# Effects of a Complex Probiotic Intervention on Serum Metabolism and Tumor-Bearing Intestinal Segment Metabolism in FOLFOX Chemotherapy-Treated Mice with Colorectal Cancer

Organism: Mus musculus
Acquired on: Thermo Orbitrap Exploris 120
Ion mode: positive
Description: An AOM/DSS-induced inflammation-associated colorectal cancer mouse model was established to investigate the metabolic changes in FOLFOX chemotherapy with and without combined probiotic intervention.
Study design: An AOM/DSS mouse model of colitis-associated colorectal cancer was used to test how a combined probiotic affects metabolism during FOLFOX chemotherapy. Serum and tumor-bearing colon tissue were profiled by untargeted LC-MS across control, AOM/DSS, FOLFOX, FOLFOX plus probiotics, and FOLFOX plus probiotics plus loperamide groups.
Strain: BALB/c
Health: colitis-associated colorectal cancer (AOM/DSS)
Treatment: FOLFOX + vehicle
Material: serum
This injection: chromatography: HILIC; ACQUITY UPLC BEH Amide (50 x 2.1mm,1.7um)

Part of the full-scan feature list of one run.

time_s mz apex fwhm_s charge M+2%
280 1097.786 5.6e4 7 - -
280 1089.910 5.5e4 4 - -
280 1091.416 5.5e4 10 2 -
280 276.155 4.4e5 9 1 -
280 1096.288 6.1e4 18 - -
280 194.033 5.4e4 30 - -
280 217.155 5.0e4 18 - -
281 221.150 7.0e5 13 1 -
281 124.087 2.8e5 50 - -
281 178.059 1.3e5 32 - -
281 370.074 1.1e5 20 - -
281 200.023 7.4e4 59 - -
281 1098.412 6.0e4 10 - -
281 1090.037 6.0e4 13 - -
282 1090.165 8.1e4 8 - -
282 1094.415 6.1e4 11 - -
283 427.095 3.8e5 18 1 -
283 156.069 2.8e5 15 - -
283 449.077 7.9e4 18 - -
283 375.224 7.1e5 2 - -
283 289.139 8.4e4 26 - -
283 234.054 5.7e4 40 - -
283 183.149 5.1e4 14 - -
285 110.071 2.2e6 20 1 -
285 399.145 1.5e5 17 1 -
285 642.326 1.5e5 5 3 -
285 204.147 9.3e4 14 - -
285 82.053 8.0e4 46 - -
285 158.165 6.3e4 74 - -
286 242.642 1.5e6 3 2 -
286 484.277 2.3e5 3 - -
286 95.060 1.3e5 64 - -
286 664.786 1.2e5 3 2 -
286 613.159 9.1e4 22 - -
286 284.171 5.5e4 31 - -
286 232.165 5.1e4 12 - -
286 157.074 3.4e5 40 - -
286 156.070 3.4e5 9 - -
286 156.085 2.8e5 36 - -
286 171.090 6.8e4 50 - -
286 203.140 6.4e4 7 - -
286 175.144 6.3e4 39 - -
286 172.108 6.1e4 18 - -
286 257.100 5.0e4 77 - -
287 70.065 3.8e5 4 - -
287 106.086 1.6e5 115 - -
287 93.045 5.1e4 36 - -
288 218.150 1.4e5 14 - -
289 116.071 3.2e6 27 1 -
289 115.087 1.1e6 7 1 -
290 189.135 5.0e5 24 - -
290 205.155 4.2e5 15 1 -
290 70.065 4.7e5 27 - -
290 174.124 1.6e5 15 - -
291 188.139 3.2e5 12 - -
291 301.152 1.2e5 3 - -
292 175.129 3.5e5 5 - -
292 971.374 9.8e4 24 - -
292 219.083 7.6e4 14 - -
293 130.097 3.1e5 29 - -
293 1090.792 1.7e5 32 - -
293 197.101 1.1e5 17 - -
293 1091.289 8.0e4 10 - -
293 971.928 7.9e4 13 - -
293 170.083 5.2e4 4 - -
293 175.109 4.8e5 23 1 -
293 1092.670 2.4e5 29 - -
293 521.272 2.1e5 8 - -
293 1090.667 1.8e5 20 - -
293 240.111 1.7e5 3 - -
293 175.103 1.6e5 14 - -
293 1091.042 1.2e5 17 - -
293 297.145 1.0e5 37 - -
293 1090.416 9.6e4 13 2 -
293 253.096 8.7e4 25 - -
293 974.037 8.3e4 11 - -
293 175.138 7.6e4 5 - -
293 1038.646 7.3e4 14 - -
293 874.837 7.0e4 17 - -
293 1095.041 6.2e4 29 - -
294 191.139 1.4e6 18 1 -
294 521.021 2.1e5 7 2 -
294 272.018 1.6e5 40 - -
294 874.537 1.5e5 4 - -
294 694.360 6.8e4 4 3 -
294 521.773 6.7e4 10 - -
294 274.013 6.3e4 40 - -
294 1094.415 5.0e4 12 2 -
295 260.197 5.0e5 4 1 -
295 876.440 1.3e5 16 - -
295 971.707 1.1e5 13 - -
295 175.058 8.7e4 22 - -
295 216.134 8.4e4 73 - -
295 1038.770 8.2e4 13 - -
295 1038.895 7.7e4 18 - -
296 158.092 3.8e5 24 1 -
296 1092.795 2.9e5 17 - -
296 1092.920 2.8e5 32 - -
296 876.041 1.4e5 10 2 -
296 156.070 1.4e5 4 - -
296 971.818 1.0e5 18 - -
296 874.638 1.0e5 14 - -
296 973.599 8.1e4 19 - -
296 974.149 7.6e4 8 - -
296 1187.167 6.9e4 15 - -
296 969.927 6.1e4 15 - -
296 973.153 6.1e4 8 - -
296 157.108 1.8e5 23 - -
296 876.240 1.5e5 16 2 -
296 973.376 8.2e4 10 3 -
297 130.086 1.9e6 18 - -
297 176.116 8.6e5 26 - -
297 876.140 1.3e5 21 2 -
297 191.077 1.2e5 15 - -
297 1186.878 6.8e4 7 - -
297 874.237 6.8e4 16 - -
297 263.175 6.8e4 99 - -
297 319.161 6.3e4 25 - -
298 84.081 5.4e5 20 1 -
298 72.081 3.1e5 86 - -
298 1093.044 2.3e5 16 - -
298 1093.169 2.1e5 35 - -
298 144.102 1.8e5 7 - -
298 1090.542 1.2e5 24 1 -
298 190.157 1.2e5 12 - -
298 874.336 8.7e4 17 - -
298 875.941 7.5e4 17 - -
298 971.263 7.4e4 6 3 -
298 973.818 6.8e4 13 - -
299 874.438 1.4e5 7 - -
299 152.071 1.4e5 117 - -
299 876.340 1.2e5 20 - -
299 169.094 7.8e4 13 - -
299 1039.146 5.5e4 13 - -
299 175.129 3.7e5 22 - -
299 1091.167 9.0e4 17 - -
299 175.098 5.4e4 13 - -
299 148.110 5.3e4 17 - -
300 175.127 3.3e5 24 - -
300 208.156 1.8e5 15 - -
300 131.090 1.2e5 17 - -
300 1039.022 7.3e4 14 - -
300 1096.289 5.9e4 11 - -
301 161.128 1.3e6 14 1 -
301 357.250 6.0e5 4 1 -
301 179.129 9.1e4 4 - -
302 175.132 2.9e5 12 - -
302 874.738 1.1e5 12 - -
302 175.178 7.7e4 20 - -
302 391.961 6.8e4 42 - -
302 969.818 5.1e4 5 - -
302 973.489 7.3e4 9 - -
302 194.118 5.4e4 99 - -
303 175.135 7.2e4 5 - -
304 369.250 1.5e5 5 - -
305 175.143 9.1e5 11 1 -
306 309.166 6.8e5 42 1 -
306 109.076 1.1e5 79 - -
306 151.625 6.3e4 6 - -
307 298.187 3.6e5 11 1 -
308 104.071 4.9e5 103 - -
308 74.060 4.7e5 79 - -
308 151.062 8.6e4 103 - -
308 156.069 1.4e5 15 - -
308 197.988 1.0e5 56 - -
308 228.090 9.6e4 40 - -
308 92.071 5.1e4 29 - -
310 290.269 1.3e5 93 - -
310 174.973 5.6e4 65 - -
310 139.050 5.0e4 96 - -
311 317.115 5.3e4 66 - -
311 301.141 1.2e5 67 - -
311 218.211 5.4e4 32 - -
312 206.152 1.0e5 10 - -
312 246.243 6.0e4 29 - -
312 316.188 5.9e4 25 - -
313 703.575 9.1e5 6 1 22
314 97.076 6.2e5 105 1 -
314 230.248 5.5e4 12 - -
315 731.606 3.3e5 6 1 18
315 758.570 1.4e5 7 1 -
315 250.178 1.2e5 46 - -
315 165.139 7.5e4 24 - -
315 806.570 6.2e4 6 1 -
315 146.081 1.8e5 98 - -
315 99.092 7.5e4 33 - -
315 734.569 7.2e4 7 1 -
315 156.070 7.1e4 4 - -
315 761.588 5.2e4 9 - -
316 114.066 8.1e5 91 - -
316 120.081 1.5e5 23 - -
316 191.154 7.3e4 19 - -
316 289.072 5.1e4 41 - -
317 786.601 1.5e5 10 1 -
317 177.139 8.0e4 24 - -
317 84.064 6.4e4 53 - -
317 811.669 5.8e4 9 1 -
317 810.601 5.0e4 9 1 -
318 106.065 5.8e4 33 - -
319 813.685 3.0e5 10 1 -
